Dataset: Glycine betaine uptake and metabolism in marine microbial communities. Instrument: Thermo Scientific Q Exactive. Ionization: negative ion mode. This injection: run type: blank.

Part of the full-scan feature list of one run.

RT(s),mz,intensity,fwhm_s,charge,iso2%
959,141.0005,1.2e5,9,-,-
959,162.9591,9.2e4,6,-,-
960,60.8695,5.9e5,6,-,-
960,60.9735,2.1e5,22,-,-
961,173.9770,9.8e4,16,-,-
962,92.0242,6.2e5,4,-,-
962,118.0400,5.9e5,5,-,-
962,157.0512,4.3e5,6,-,-
962,123.0553,3.8e5,8,-,-
962,124.0505,3.4e5,5,-,-
962,107.0240,2.9e5,4,-,-
962,190.0729,2.2e5,17,-,-
962,149.0460,2.0e5,23,-,-
962,189.0777,1.9e5,11,-,-
962,172.0623,1.8e5,10,-,-
962,177.0776,1.8e5,27,-,-
962,286.8888,1.4e5,11,-,-
962,201.0778,9.6e4,8,-,-
963,61.9983,2.0e5,8,-,-
964,61.0267,3.3e5,7,-,-
964,348.8699,1.5e5,15,-,-
965,166.0535,8.7e4,7,-,-
966,112.9981,1.6e5,18,-,-
966,61.0368,1.4e5,17,-,-
966,122.9664,9.7e4,4,-,-
967,338.8966,1.3e5,11,-,-
968,61.0035,4.0e5,15,-,-
968,215.0739,2.1e5,34,-,-
968,230.9671,1.1e5,5,-,-
970,266.4108,2.1e5,7,-,-
970,63.9995,1.8e5,39,-,-
971,68.0130,6.0e5,5,-,-
971,82.0399,3.2e5,7,-,-
971,111.0553,2.1e5,5,-,-
971,87.0189,1.1e5,30,-,-
972,65.0133,6.2e5,7,-,-
972,92.0242,5.2e5,5,-,-
972,110.0349,2.1e5,21,-,-
972,114.0186,1.8e5,12,-,-
972,138.0663,1.3e5,6,-,-
972,187.0619,9.5e4,13,-,-
972,264.9282,9.4e4,7,-,-
973,203.9284,1.6e5,10,-,-
975,133.9841,1.9e5,57,-,-
975,80.0105,1.6e5,20,-,-
975,244.9036,1.3e5,8,-,-
975,216.0888,1.3e5,14,-,-
976,322.9188,1.2e5,11,-,-
976,60.9566,3.0e5,15,-,-
976,166.0537,1.2e5,8,-,-
979,222.9298,1.4e5,18,-,-
980,249.9704,1.2e5,24,-,-
981,304.9206,1.7e5,21,-,-
981,253.9027,1.3e5,8,-,-
983,265.9104,2.3e5,15,-,-
983,274.9093,1.3e5,13,-,-
985,236.9149,1.4e5,9,-,-
985,314.8823,9.2e4,8,-,-
986,171.0669,6.0e5,4,-,-
986,133.0510,5.0e5,6,-,-
986,60.9667,4.6e5,11,-,-
986,175.0619,3.9e5,7,-,-
986,150.0664,3.7e5,5,-,-
986,121.0397,3.4e5,6,-,-
986,198.0781,2.9e5,8,-,-
986,147.0668,2.8e5,23,-,-
986,144.0559,2.7e5,8,-,-
986,177.0776,2.6e5,7,-,-
986,150.0301,1.5e5,8,-,-
986,244.9037,1.2e5,6,-,-
987,338.8962,1.5e5,11,-,-
987,203.9284,1.3e5,8,-,-
988,61.0054,2.1e5,28,-,-
988,141.0004,1.1e5,8,-,-
989,248.9225,1.6e5,17,-,-
991,101.0233,1.3e5,14,-,-
991,348.8698,1.1e5,9,-,-
992,171.1384,1.0e5,9,-,-
992,66.0086,3.5e5,8,-,-
993,295.8875,1.7e5,12,-,-
993,98.9657,1.6e5,9,-,-
993,232.9244,1.1e5,7,-,-
996,60.9666,3.9e5,7,-,-
996,198.9556,1.7e5,114,-,-
997,105.9348,1.7e5,65,-,-
998,210.0592,1.7e5,78,-,-
999,122.0349,5.9e5,5,-,-
999,134.0350,5.9e5,5,-,-
999,120.0557,5.1e5,5,-,-
999,82.0286,5.1e5,7,-,-
999,81.0446,4.6e5,15,-,-
999,107.0240,4.4e5,4,-,-
999,95.0240,4.1e5,4,-,-
999,150.0664,3.9e5,5,-,-
999,108.0192,3.9e5,4,-,-
999,123.0553,3.6e5,6,-,-
999,124.0506,3.2e5,9,-,-
999,93.0082,3.0e5,7,-,-
999,147.0667,3.0e5,5,-,-
999,138.0664,2.7e5,12,-,-
999,99.0188,2.5e5,14,-,-
999,97.0396,2.3e5,17,-,-
999,96.0080,2.0e5,7,-,-
999,111.0188,1.9e5,7,-,-
1000,118.0400,6.0e5,4,-,-
1000,121.0509,5.7e5,6,-,-
1000,159.0669,3.8e5,7,-,-
1000,61.0167,3.6e5,21,-,-
1000,162.0664,3.4e5,6,-,-
1000,189.0776,2.6e5,10,-,-
1000,160.0509,2.5e5,4,-,-
1000,236.9148,1.8e5,21,-,-
1000,198.0781,1.6e5,8,-,-
1000,173.0461,1.3e5,6,-,-
1000,213.0893,1.3e5,5,-,-
1000,225.0892,1.2e5,10,-,-
1000,203.0934,1.1e5,6,-,-
1001,144.0558,2.1e5,7,-,-
1001,185.0825,9.8e4,5,-,-
1003,60.9738,1.8e5,8,-,-
1003,114.0186,1.5e5,8,-,-
1003,146.0239,1.1e5,12,-,-
1004,61.0045,1.9e5,9,-,-
1005,128.0345,1.0e5,7,-,-
1006,73.0283,1.8e5,62,-,-
1006,166.0536,1.2e5,6,-,-
1006,117.0182,1.1e5,6,-,-
1006,304.9205,1.1e5,7,-,-
1007,61.0270,3.3e5,35,-,-
1007,84.0079,1.6e5,54,-,-
1007,98.9657,1.0e5,8,-,-
1008,131.0354,5.7e5,7,-,-
1008,120.0557,5.6e5,6,-,-
1008,122.0349,5.2e5,5,-,-
1008,133.0509,3.7e5,6,-,-
1008,186.0780,3.3e5,8,-,-
1008,227.9964,2.4e5,59,-,-
1008,187.0619,2.2e5,7,-,-
1009,121.0509,5.9e5,4,-,-
1009,66.0086,5.9e5,7,-,-
1009,134.0350,5.5e5,6,-,-
1009,130.0400,5.1e5,6,-,-
1009,175.0619,3.6e5,9,-,-
1009,149.0460,3.0e5,5,-,-
1009,90.0086,2.9e5,6,-,-
1009,121.0397,2.8e5,4,-,-
1009,124.0506,2.7e5,6,-,-
1009,111.0553,2.5e5,8,-,-
1009,172.0622,2.0e5,8,-,-
1009,202.0732,1.8e5,7,-,-
1009,111.0189,1.7e5,7,-,-
1009,146.0351,1.6e5,12,-,-
1010,253.9026,2.4e5,15,-,-
1010,256.9468,1.9e5,91,-,-
1010,249.9704,1.4e5,10,-,-
1011,245.9139,1.4e5,16,-,-
1013,174.9737,1.2e5,10,-,-
1013,101.0233,1.1e5,13,-,-
1015,61.0033,5.2e5,8,-,-
1015,61.0270,3.6e5,26,-,-
1015,60.9571,2.0e5,6,-,-
1016,92.0494,1.5e5,27,-,-
1016,348.8699,1.1e5,8,-,-
1016,222.9298,9.2e4,8,-,-
1019,112.9981,1.2e5,24,-,-
1020,105.0447,5.1e5,9,-,-
1020,150.0665,4.4e5,9,-,-
1020,162.0666,3.1e5,8,-,-
1020,189.0776,3.1e5,12,-,-
1020,146.0715,2.3e5,7,-,-
1020,274.9096,1.5e5,5,-,-
1020,117.0185,1.2e5,17,-,-
1021,147.0667,3.0e5,16,-,-
1021,141.0005,1.3e5,28,-,-
1022,138.0663,2.4e5,28,-,-
1022,165.0187,1.2e5,23,-,-
1023,68.0130,6.0e5,9,-,-
1023,121.0509,5.8e5,7,-,-
1023,175.0619,3.6e5,9,-,-
1023,123.0554,3.5e5,8,-,-
1023,108.0192,2.5e5,13,-,-
1023,61.0168,4.7e5,6,-,-
1023,304.9206,1.6e5,15,-,-
1024,136.0507,6.0e5,10,-,-
1024,134.0351,5.7e5,9,-,-
1024,92.0242,5.6e5,9,-,-
1024,157.0511,4.7e5,9,-,-
1024,159.0669,4.3e5,10,-,-
1024,66.0086,4.3e5,7,-,-
1024,110.0348,4.1e5,5,-,-
1024,133.0510,3.9e5,9,-,-
1024,124.0506,3.7e5,6,-,-
1024,82.0399,3.5e5,9,-,-
1024,177.0775,2.7e5,13,-,-
1024,93.0082,2.5e5,7,-,-
1024,99.0189,2.0e5,19,-,-
1024,116.0244,1.9e5,10,-,-
1024,111.0189,1.8e5,11,-,-
1024,322.9189,1.4e5,30,-,-
1024,210.0783,1.2e5,8,-,-
